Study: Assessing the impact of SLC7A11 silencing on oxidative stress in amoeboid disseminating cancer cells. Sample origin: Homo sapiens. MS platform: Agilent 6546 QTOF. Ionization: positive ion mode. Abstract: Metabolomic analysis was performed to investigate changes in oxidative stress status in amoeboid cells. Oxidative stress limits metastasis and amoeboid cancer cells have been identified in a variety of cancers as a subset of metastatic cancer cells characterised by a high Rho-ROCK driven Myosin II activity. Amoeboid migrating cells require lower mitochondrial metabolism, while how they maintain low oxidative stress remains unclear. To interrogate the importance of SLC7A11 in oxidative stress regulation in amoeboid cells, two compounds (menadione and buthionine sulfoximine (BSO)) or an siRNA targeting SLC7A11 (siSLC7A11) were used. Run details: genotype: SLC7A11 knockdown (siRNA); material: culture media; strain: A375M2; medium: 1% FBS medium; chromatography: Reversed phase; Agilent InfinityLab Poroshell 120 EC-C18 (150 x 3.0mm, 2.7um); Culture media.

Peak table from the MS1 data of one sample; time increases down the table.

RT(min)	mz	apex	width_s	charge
10.52	305.081	7.0e3	7	-
10.52	771.172	6.4e3	5	-
10.54	473.102	3.1e4	7	1
10.54	366.959	2.7e4	9	1
10.54	388.941	1.7e4	9	-
10.54	745.410	1.4e4	6	1
10.54	467.086	1.4e4	6	-
10.54	625.147	1.0e4	6	1
10.54	619.128	9.1e3	6	-
10.54	141.021	8.8e3	9	-
10.54	534.968	8.4e3	8	-
10.54	294.977	8.1e3	8	-
10.54	540.984	7.6e3	8	-
10.54	267.154	7.4e3	7	-
10.56	157.016	2.0e4	10	-
10.56	169.015	1.2e4	10	-
10.56	242.914	9.4e3	11	-
10.56	327.075	9.3e3	8	-
10.56	383.029	8.7e3	9	-
10.56	330.989	8.3e3	9	-
10.56	434.841	7.2e3	24	-
10.56	215.020	6.6e3	9	-
10.57	210.042	7.7e3	9	-
10.59	272.183	1.0e4	5	-
10.59	1036.522	8.8e3	5	-
10.59	823.613	8.2e3	6	-
10.59	776.003	6.9e3	6	-
10.61	816.429	5.2e4	6	-
10.61	816.027	4.5e4	6	1
10.61	1020.033	4.5e4	5	2
10.61	816.629	3.4e4	6	-
10.61	1025.528	3.0e4	6	1
10.61	815.827	2.4e4	6	1
10.61	1025.279	2.2e4	7	2
10.61	232.026	1.7e4	6	-
10.61	238.042	1.6e4	6	-
10.61	1026.029	1.5e4	6	-
10.61	820.624	1.4e4	6	-
10.61	820.823	1.4e4	5	-
10.61	1031.024	1.4e4	6	-
10.61	322.113	1.3e4	4	-
10.61	820.423	1.3e4	5	-
10.61	821.025	1.2e4	5	-
10.61	1025.030	1.2e4	7	-
10.61	824.016	1.0e4	4	-
10.61	1030.767	9.1e3	6	2
10.61	1029.269	9.0e3	7	2
10.61	407.987	8.6e3	5	-
10.61	347.061	8.3e3	8	-
10.61	824.215	8.3e3	6	-
10.61	686.683	8.3e3	5	-
10.61	1021.031	7.8e3	7	-
10.61	1031.521	7.8e3	6	-
10.61	362.167	7.6e3	4	-
10.61	969.748	7.3e3	4	2
10.61	799.227	6.8e3	4	-
10.61	776.205	6.6e3	4	-
10.61	776.407	6.6e3	6	-
10.62	239.074	4.8e4	5	-
10.62	1019.782	3.9e4	6	2
10.62	353.113	1.7e4	6	-
10.62	1019.530	1.6e4	7	-
10.62	384.149	1.4e4	5	-
10.62	270.074	1.4e4	5	-
10.62	248.096	1.3e4	7	-
10.62	196.056	1.1e4	5	-
10.62	1030.780	1.0e4	5	2
10.62	798.621	1.0e4	7	-
10.62	798.822	9.9e3	6	-
10.62	799.021	9.7e3	5	-
10.62	823.818	8.9e3	7	-
10.62	1029.522	8.4e3	7	-
10.62	273.147	7.8e3	5	-
10.62	319.096	7.6e3	4	-
10.62	998.272	6.8e3	5	-
10.62	1034.770	6.5e3	6	-
10.64	260.183	1.9e4	5	-
10.64	294.101	1.7e4	7	-
10.64	532.269	1.4e4	4	-
10.64	315.157	1.4e4	6	-
10.64	295.111	1.3e4	5	-
10.64	510.286	1.1e4	5	-
10.64	297.085	1.1e4	7	-
10.64	789.436	8.4e3	4	-
10.64	406.213	8.4e3	4	-
10.64	998.028	6.7e3	4	2
10.64	336.133	6.7e3	5	-
10.66	158.025	5.2e4	14	-
10.66	184.041	4.3e4	7	-
10.66	586.027	4.0e4	12	1
10.66	201.067	3.6e4	13	-
10.66	202.051	3.1e4	14	1
10.66	336.149	3.0e4	7	-
10.66	366.076	3.0e4	13	1
10.66	408.116	2.8e4	5	-
10.66	197.987	2.6e4	6	-
10.66	781.176	2.1e4	11	1
10.66	390.155	2.0e4	4	-
10.66	213.084	1.9e4	12	-
10.66	128.069	1.9e4	14	-
10.66	787.192	1.8e4	12	1
10.66	293.144	1.5e4	4	-
10.66	608.007	1.5e4	13	-
10.66	344.124	1.0e4	12	-
10.66	841.036	9.8e3	7	1
10.66	623.974	9.0e3	12	-
10.66	761.988	9.0e3	11	-
10.66	250.112	8.5e3	6	-
10.66	570.050	8.2e3	11	-
10.66	247.072	8.2e3	12	-
10.66	132.100	8.1e3	6	-
10.66	1029.280	6.6e3	7	-
10.67	386.134	3.2e4	6	1
10.67	212.035	3.0e4	13	-
10.67	1051.293	1.6e4	7	2
10.67	841.237	1.5e4	4	1
10.67	181.095	1.5e4	7	-
10.67	314.167	1.5e4	9	1
10.67	1051.042	1.5e4	5	2
10.67	841.438	1.3e4	6	-
10.67	199.051	1.2e4	14	-
10.67	351.116	1.1e4	6	-
10.67	849.262	1.0e4	13	1
10.67	299.066	9.5e3	12	-
10.67	1056.791	9.4e3	8	-
10.67	957.139	9.2e3	10	1
10.67	125.999	8.9e3	12	-
10.67	841.636	7.2e3	8	-
10.67	1050.788	6.7e3	4	-
10.67	1056.538	6.4e3	7	2
10.69	842.434	1.5e4	6	-
10.69	842.630	1.3e4	5	-
10.69	1052.290	9.5e3	8	-
10.69	370.095	9.4e3	5	-
10.69	1058.290	8.3e3	8	2
10.69	1087.294	6.4e3	8	1
10.71	1052.794	2.1e4	6	2
10.71	110.974	1.7e4	9	-
10.71	170.107	1.6e4	6	-
10.71	341.098	1.3e4	6	-
10.71	481.170	1.2e4	6	-
10.71	265.112	1.2e4	9	-
10.71	165.062	9.9e3	7	-
10.71	176.064	9.8e3	4	-
10.71	842.836	8.1e3	9	-
10.71	864.143	8.1e3	7	-
10.71	432.056	7.5e3	11	-
10.71	842.642	7.4e3	8	-
10.71	1062.031	7.3e3	4	2
10.71	1123.441	7.1e3	4	-
10.71	211.602	6.6e3	4	-
10.72	143.080	5.2e4	6	-
10.72	829.354	5.2e4	4	1
10.72	141.101	5.0e4	7	-
10.72	1129.457	5.0e4	5	1
10.72	573.215	4.8e4	6	1
10.72	694.203	4.7e4	6	1
10.72	807.372	4.4e4	4	1
10.72	183.147	4.4e4	6	1
10.72	1107.475	3.7e4	5	1
10.72	950.340	3.5e4	6	1
10.72	966.308	3.2e4	6	1
10.72	972.324	3.1e4	6	1
10.72	535.257	3.0e4	6	1
10.72	158.116	2.9e4	6	-
10.72	1113.480	2.8e4	6	1
10.72	727.195	2.7e4	6	1
10.72	672.220	2.6e4	6	1
10.72	317.084	2.6e4	6	-
10.72	1244.429	2.2e4	6	1
10.72	688.186	2.1e4	7	1
10.72	114.053	2.0e4	6	-
10.72	1135.474	1.9e4	4	1
10.72	141.064	1.8e4	7	-
10.72	1407.579	1.8e4	4	1
10.72	325.121	1.8e4	6	-
10.72	922.344	1.6e4	5	1
10.72	842.167	1.5e4	7	1
10.72	493.036	1.5e4	7	-
10.72	944.324	1.5e4	6	1
10.72	650.227	1.5e4	6	1
10.72	211.385	1.3e4	6	-
10.72	455.078	1.2e4	6	-
10.72	809.175	1.2e4	9	1
10.72	1228.450	1.1e4	6	1
10.72	457.067	1.1e4	7	-
10.72	749.174	1.1e4	6	1
10.72	425.156	1.1e4	7	-
10.72	211.402	1.0e4	5	-
10.72	100.075	9.7e3	9	-
10.72	1522.551	9.3e3	4	1
10.72	1250.446	8.9e3	5	-
10.72	647.018	8.6e3	6	-
10.72	595.206	8.3e3	4	-
10.72	1391.600	8.0e3	4	1
10.72	1081.277	7.6e3	7	1
10.72	1058.273	7.6e3	7	-
10.72	1058.038	7.6e3	7	-
10.72	249.089	7.4e3	6	-
10.72	813.374	7.4e3	4	-
10.72	771.156	7.3e3	5	-
10.72	765.140	7.0e3	5	-
10.72	211.420	6.8e3	5	-
10.74	113.004	2.8e4	12	-
10.74	296.157	1.2e4	6	1
10.74	374.166	1.1e4	8	-
10.74	138.090	1.1e4	7	-
10.74	356.118	9.7e3	7	-
10.74	383.168	9.6e3	5	-
10.74	100.038	9.3e3	7	-
10.74	803.158	8.8e3	9	-
10.74	337.079	8.3e3	8	-
10.74	592.041	7.7e3	11	-
10.74	880.111	7.4e3	6	-
10.76	509.002	1.0e4	7	-
10.76	350.098	8.3e3	12	-
10.76	655.162	7.4e3	4	-
10.76	1051.297	7.0e3	5	-
10.77	867.445	1.3e4	5	-
10.77	1084.053	1.3e4	6	2
10.77	531.215	1.2e4	5	-
10.77	116.069	6.6e3	5	-
10.79	396.148	3.3e4	7	1
10.79	197.007	2.2e4	4	-
10.79	273.088	2.1e4	6	-
10.79	348.234	1.6e4	7	-
10.79	867.646	1.2e4	5	-
10.79	377.041	1.2e4	4	-
10.79	393.006	1.0e4	5	-
10.79	274.094	9.9e3	6	-
10.79	261.019	9.8e3	9	-
10.79	399.023	8.9e3	4	-
10.79	867.246	8.7e3	4	-
10.79	1083.803	8.5e3	4	2
10.79	265.103	8.1e3	4	-
10.81	341.117	3.5e4	12	1
10.81	363.099	3.2e4	10	1
10.81	260.183	3.0e4	5	-
10.81	765.211	2.5e4	5	1
10.81	789.238	1.8e4	6	1
10.81	100.020	1.5e4	13	-
10.81	509.147	1.5e4	4	-
10.81	206.050	9.4e3	10	-
10.81	251.100	8.3e3	9	-
10.81	294.102	7.1e3	4	-
10.81	811.219	6.5e3	4	-
10.82	537.147	3.0e4	5	1
10.82	497.154	9.0e3	6	-
10.89	701.486	1.1e4	6	-
10.91	112.111	2.7e4	6	-
10.91	141.064	9.6e3	6	-
10.91	138.090	7.9e3	5	-
10.91	471.055	7.2e3	4	-
10.92	551.232	2.6e4	5	-
10.92	113.069	2.4e4	7	-
10.92	183.147	2.2e4	6	-
10.92	125.069	1.7e4	8	-
10.92	183.110	1.3e4	6	-
10.92	835.367	1.2e4	4	-
10.92	295.093	1.1e4	6	-
10.92	158.116	8.9e3	5	-
10.94	416.082	1.7e4	5	-
10.94	169.131	1.6e4	7	-
10.94	532.118	1.5e4	9	-
10.96	158.025	1.7e4	6	-
10.96	169.104	1.0e4	8	-
10.96	586.025	7.9e3	4	-
10.96	184.040	7.5e3	5	-
10.96	128.069	6.9e3	11	-
10.97	348.113	1.9e4	5	-
10.97	345.138	1.1e4	4	-
10.97	113.004	9.5e3	7	-
10.97	410.068	9.1e3	5	-
10.97	202.050	7.2e3	5	-
10.99	554.100	4.7e4	8	1
10.99	537.145	1.8e4	6	-
10.99	212.035	1.1e4	14	-
10.99	497.152	7.3e3	4	-
11.01	304.208	9.4e3	4	-
11.06	386.133	1.6e4	5	-
11.06	213.066	6.7e3	5	-
11.07	408.115	1.7e4	6	-
11.07	181.095	1.2e4	7	-
11.09	336.187	3.5e4	5	1
11.09	431.140	1.1e4	9	-
11.09	456.174	1.1e4	5	-
11.09	470.094	7.8e3	9	-
11.09	478.155	7.6e3	4	-
11.09	1056.780	7.3e3	6	-
11.11	290.069	2.5e4	9	1
11.11	118.919	2.0e4	14	-
11.11	440.143	1.7e4	10	1
11.11	841.235	1.5e4	7	-
11.11	841.033	1.3e4	6	-
11.11	1051.038	1.0e4	7	2
11.11	724.177	8.4e3	8	-
11.11	362.592	7.6e3	8	-
11.11	102.924	7.3e3	16	-
11.12	841.435	1.5e4	6	-
11.12	1051.290	1.3e4	7	2
11.12	158.959	1.2e4	16	-
11.12	1051.048	1.1e4	8	2
11.12	841.640	7.5e3	6	-
11.12	236.897	7.5e3	12	-
11.12	176.968	6.4e3	11	-
11.14	214.915	3.6e4	16	-
11.14	196.905	2.8e4	17	-
11.16	273.163	2.0e4	9	-
11.16	889.233	1.2e4	15	1
11.16	555.139	8.3e3	10	-
11.16	116.939	6.5e3	15	-
11.18	318.138	3.3e4	5	1
11.18	393.005	2.1e4	13	1
11.18	399.022	1.1e4	9	-
11.18	198.950	7.4e3	21	-
11.19	273.087	2.1e4	16	-
11.19	197.006	1.9e4	13	2
11.19	304.208	1.3e4	5	-
11.19	377.040	1.2e4	16	-
11.19	261.018	9.5e3	19	-
11.21	274.093	9.9e3	17	-
11.23	374.109	2.3e4	5	-
11.23	353.086	2.0e4	8	1
11.23	606.251	1.4e4	8	-
11.23	628.232	9.6e3	7	-
11.23	120.079	7.9e3	14	-
11.24	235.104	2.8e4	7	-
11.26	191.082	5.2e4	7	1
11.26	617.238	4.9e4	5	1
11.26	275.135	4.5e4	7	1
11.26	116.069	4.4e4	7	-
11.26	705.216	4.1e4	5	1
11.26	231.146	3.4e4	6	1
11.26	257.086	3.2e4	6	1
11.26	220.040	2.8e4	7	-
11.26	112.020	2.7e4	6	-
11.26	661.227	2.6e4	5	-
11.26	292.096	2.4e4	6	-
11.26	159.089	2.3e4	7	-
11.26	111.090	2.0e4	6	-
11.26	202.029	1.9e4	7	-
11.26	194.060	1.9e4	6	-
11.26	307.107	1.8e4	7	1
11.26	176.067	1.6e4	7	-
11.26	235.071	1.6e4	7	-
11.26	239.076	1.5e4	6	-
11.26	567.019	1.5e4	6	-
11.26	142.030	1.4e4	5	-
11.26	291.112	1.4e4	7	-
11.26	178.083	1.4e4	6	-
11.26	176.092	1.4e4	6	-
11.26	192.045	1.3e4	6	-
11.26	230.138	1.3e4	6	-
11.26	229.130	1.2e4	7	-
11.26	139.084	1.2e4	6	-
11.26	145.076	1.2e4	13	-
11.26	273.051	1.2e4	6	-
11.26	137.040	1.1e4	6	-
11.26	113.106	1.0e4	5	-
11.26	143.062	1.0e4	5	-
11.26	699.175	1.0e4	5	-
11.26	213.097	1.0e4	5	-
11.26	234.109	9.3e3	6	-
11.26	157.095	9.3e3	6	-
11.26	1095.263	8.6e3	5	-
11.26	216.060	8.6e3	6	-
11.26	289.096	7.3e3	5	-
11.26	158.055	7.2e3	6	-
11.26	257.125	7.1e3	6	-
11.26	287.115	7.0e3	4	-
11.28	104.051	2.3e4	7	-
11.28	203.078	2.1e4	7	-
11.28	194.078	2.1e4	7	-
11.28	199.081	1.9e4	6	-
11.28	391.066	1.9e4	5	-
11.28	743.163	1.9e4	5	1
11.28	103.053	1.5e4	7	-
11.28	162.089	1.5e4	6	-
11.28	397.075	1.1e4	6	-
11.28	329.059	9.9e3	6	-
11.28	919.126	8.8e3	5	-
11.28	147.024	8.2e3	6	-
11.28	117.065	7.7e3	6	-
11.28	749.176	7.4e3	4	-
11.28	185.068	7.2e3	5	-
11.28	974.918	7.1e3	5	-
11.29	218.045	1.2e4	5	-
11.29	385.214	9.0e3	4	-
11.29	172.040	8.3e3	5	-
11.31	130.063	4.9e4	4	-
11.31	143.071	4.1e4	4	-
11.31	117.056	3.8e4	4	-
11.31	115.053	3.7e4	4	-
11.31	170.057	3.0e4	4	-
11.31	142.063	2.7e4	4	-
11.31	978.345	1.5e4	3	-
11.31	913.191	1.2e4	5	-
11.31	1053.299	1.2e4	4	-
11.31	978.278	1.2e4	3	-
11.31	1053.530	1.1e4	5	-
